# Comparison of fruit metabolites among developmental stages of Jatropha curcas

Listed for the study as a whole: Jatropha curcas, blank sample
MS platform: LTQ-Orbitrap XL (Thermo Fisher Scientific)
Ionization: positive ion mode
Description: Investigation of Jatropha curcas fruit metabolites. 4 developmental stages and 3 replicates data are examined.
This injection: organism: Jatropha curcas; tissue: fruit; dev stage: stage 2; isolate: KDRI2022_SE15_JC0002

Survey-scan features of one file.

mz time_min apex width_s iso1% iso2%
709.198 6.52 1.6e5 19 31 -
367.081 6.52 1.5e5 16 - -
561.213 6.52 1.3e5 10 - -
402.197 6.52 1.2e5 8 - -
704.213 6.52 1.1e5 19 - -
117.068 6.52 9.3e4 8 - -
696.224 6.52 8.8e4 16 86 -
652.265 6.52 8.2e4 13 - -
867.784 6.52 8.0e4 13 58 -
525.668 6.52 6.4e4 13 - -
220.082 6.52 6.3e4 18 - -
981.975 6.55 1.3e5 18 - -
116.074 6.55 1.1e5 8 - -
116.067 6.55 1.1e5 6 - -
362.097 6.55 1.0e5 18 - -
712.199 6.55 7.0e4 13 - -
610.219 6.57 6.0e5 8 22 -
365.105 6.57 4.5e5 32 13 -
340.124 6.57 3.7e5 10 15 -
631.148 6.57 3.4e5 8 20 -
219.097 6.57 2.3e5 13 - -
430.192 6.57 1.6e5 6 - -
285.118 6.57 1.5e5 13 - -
276.119 6.57 1.5e5 10 - -
952.335 6.57 1.3e5 8 36 -
375.224 6.57 1.2e5 6 - -
162.076 6.57 1.2e5 13 - -
179.110 6.57 9.8e4 10 - -
188.116 6.57 6.8e4 8 - -
353.084 6.60 6.7e5 8 - -
117.055 6.60 6.6e5 12 - -
657.245 6.60 6.2e5 8 22 -
135.065 6.60 3.2e5 10 - -
935.309 6.60 2.0e5 8 34 -
547.234 6.60 1.8e5 8 - -
128.071 6.60 1.7e5 10 - -
629.250 6.60 1.6e5 7 - -
322.149 6.60 1.1e5 8 - -
236.113 6.60 9.6e4 8 - -
559.145 6.60 8.4e4 15 - -
477.181 6.60 8.0e4 7 - -
337.110 6.60 7.9e4 7 - -
674.270 6.60 7.9e4 8 - -
474.123 6.60 6.9e4 15 - -
207.061 6.60 6.9e4 10 - -
190.119 6.63 4.9e5 8 - -
158.081 6.63 1.1e5 15 - -
130.086 6.63 9.8e4 12 - -
201.087 6.63 9.1e4 8 - -
192.087 6.63 7.5e4 7 - -
901.261 6.63 6.3e4 10 - -
677.180 6.66 3.0e5 8 22 -
770.153 6.66 2.8e5 12 29 -
751.208 6.66 2.2e5 8 - -
587.229 6.66 1.6e5 8 - -
196.064 6.66 1.3e5 8 - -
765.188 6.66 1.2e5 12 - -
591.224 6.66 1.0e5 8 - -
175.060 6.66 9.9e4 10 - -
649.140 6.66 7.7e4 10 - -
399.097 6.66 7.1e4 10 - -
383.102 6.66 6.7e4 7 - -
147.065 6.69 6.3e5 10 - -
601.155 6.69 5.1e5 10 21 -
231.026 6.69 4.4e5 8 - -
157.050 6.69 4.0e5 10 - -
137.081 6.69 3.5e5 14 - -
238.092 6.69 3.2e5 10 - -
499.087 6.69 2.9e5 10 18 -
253.128 6.69 2.2e5 10 - -
215.053 6.69 1.8e5 10 - -
404.107 6.69 1.7e5 7 - -
300.087 6.69 1.7e5 10 - -
134.045 6.69 1.5e5 20 - -
291.047 6.69 1.5e5 10 - -
324.071 6.69 1.5e5 10 22 -
165.076 6.69 1.1e5 10 - -
216.123 6.69 1.0e5 60 - -
238.621 6.69 1.0e5 12 - -
132.077 6.69 9.7e4 7 - -
246.181 6.69 9.5e4 9 - -
409.092 6.69 7.6e4 9 - -
316.062 6.69 7.0e4 9 - -
176.055 6.69 6.3e4 7 - -
146.045 6.71 5.1e5 8 - -
615.135 6.71 4.9e5 10 24 -
143.034 6.71 1.9e5 20 - -
167.091 6.71 1.7e5 15 - -
149.081 6.71 1.5e5 10 - -
316.082 6.71 1.4e5 10 - -
589.155 6.71 1.2e5 10 - -
338.108 6.71 1.1e5 8 - -
420.102 6.71 9.3e4 12 - -
355.123 6.71 8.1e4 15 - -
193.075 6.71 7.6e4 7 - -
332.057 6.71 7.3e4 8 - -
363.092 6.71 6.8e4 10 - -
308.076 6.71 6.7e4 8 - -
310.150 6.74 3.0e5 8 - -
540.946 6.74 2.6e5 12 - -
415.092 6.74 1.4e5 15 29 -
397.092 6.74 1.0e5 18 - -
131.070 6.74 8.4e4 17 - -
157.013 6.74 8.3e4 18 - -
436.097 6.74 7.8e4 8 - -
399.113 6.74 6.9e4 10 - -
725.235 6.77 4.7e5 8 26 -
275.102 6.77 3.9e5 8 - -
629.114 6.77 2.7e5 12 23 -
267.107 6.77 2.2e5 17 - -
138.058 6.77 2.1e5 8 - -
471.095 6.77 2.0e5 13 - -
608.203 6.77 1.6e5 10 27 -
340.065 6.77 1.5e5 13 30 -
513.066 6.77 1.4e5 15 - -
332.077 6.77 1.3e5 10 - -
161.044 6.77 1.2e5 18 - -
603.135 6.77 1.1e5 10 - -
139.052 6.77 1.1e5 7 - -
573.166 6.77 1.1e5 10 - -
1027.383 6.77 1.0e5 10 37 -
763.190 6.77 1.0e5 7 - -
348.051 6.77 7.6e4 12 - -
629.132 6.77 7.1e4 7 - -
218.102 6.80 4.3e5 10 9 -
571.234 6.80 3.7e5 10 20 -
742.261 6.80 2.0e5 10 30 -
605.203 6.80 1.3e5 8 - -
445.193 6.80 1.1e5 7 - -
425.176 6.80 9.9e4 8 - -
119.070 6.80 9.7e4 15 - -
369.103 6.80 7.4e4 12 - -
487.069 6.80 7.4e4 10 - -
176.011 6.80 7.2e4 8 - -
245.006 6.80 7.2e4 25 - -
189.050 6.80 7.0e4 8 - -
487.140 6.80 6.8e4 8 - -
346.161 6.80 6.5e4 7 - -
277.103 6.83 5.5e5 8 12 -
356.060 6.83 4.0e5 12 - -
348.072 6.83 2.4e5 11 22 -
455.061 6.83 2.2e5 13 18 -
423.071 6.83 1.8e5 15 19 25
468.087 6.83 1.7e5 10 - -
373.047 6.83 1.6e5 8 - -
299.160 6.83 1.3e5 7 - -
364.046 6.83 8.5e4 13 - -
694.204 6.83 8.4e4 10 - -
259.092 6.83 8.2e4 5 - -
356.562 6.83 7.9e4 13 - -
242.562 6.85 3.8e5 8 - -
437.050 6.85 2.6e5 15 17 -
484.116 6.85 2.2e5 8 - -
473.072 6.85 1.8e5 11 - -
746.328 6.85 1.6e5 13 44 -
321.003 6.85 1.5e5 15 - -
580.154 6.85 1.0e5 8 - -
320.109 6.85 9.9e4 10 - -
487.545 6.85 9.6e4 8 - -
339.014 6.85 8.5e4 11 - -
166.035 6.85 8.5e4 60 - -
354.588 6.85 8.4e4 6 - -
157.096 6.85 7.4e4 6 - -
337.071 6.85 6.9e4 15 - -
177.087 6.85 6.5e4 6 - -
175.112 6.88 3.8e5 10 - -
202.107 6.88 2.6e5 8 - -
306.129 6.88 2.0e5 11 - -
1139.652 6.88 1.2e5 74 84 -
175.121 6.88 7.0e4 6 - -
112.076 6.91 5.5e5 10 - -
129.102 6.91 4.9e5 10 - -
517.224 6.91 3.5e5 8 22 -
213.064 6.91 3.2e5 8 - -
303.142 6.91 2.5e5 8 26 -
157.097 6.91 1.6e5 6 - -
441.082 6.91 1.5e5 18 18 -
399.161 6.91 9.6e4 8 - -
651.281 6.91 7.5e4 6 - -
123.055 6.93 5.9e5 12 - -
158.003 6.93 2.7e5 16 - -
131.118 6.93 2.5e5 8 - -
249.037 6.93 2.4e5 8 - -
175.114 6.93 2.2e5 8 - -
175.115 6.93 1.8e5 8 - -
277.013 6.93 1.8e5 15 - -
228.108 6.93 1.6e5 8 - -
129.055 6.93 1.6e5 12 - -
487.213 6.93 1.3e5 8 - -
679.277 6.93 1.1e5 8 - -
459.092 6.93 1.0e5 8 - -
175.117 6.93 9.7e4 6 - -
233.063 6.93 7.4e4 10 - -
349.071 6.93 7.3e4 20 - -
494.207 6.93 6.8e4 6 - -
175.119 6.93 6.6e4 6 - -
146.045 6.96 5.5e5 5 - -
206.102 6.96 2.4e5 8 - -
411.071 6.96 2.0e5 20 - -
429.082 6.96 1.4e5 18 - -
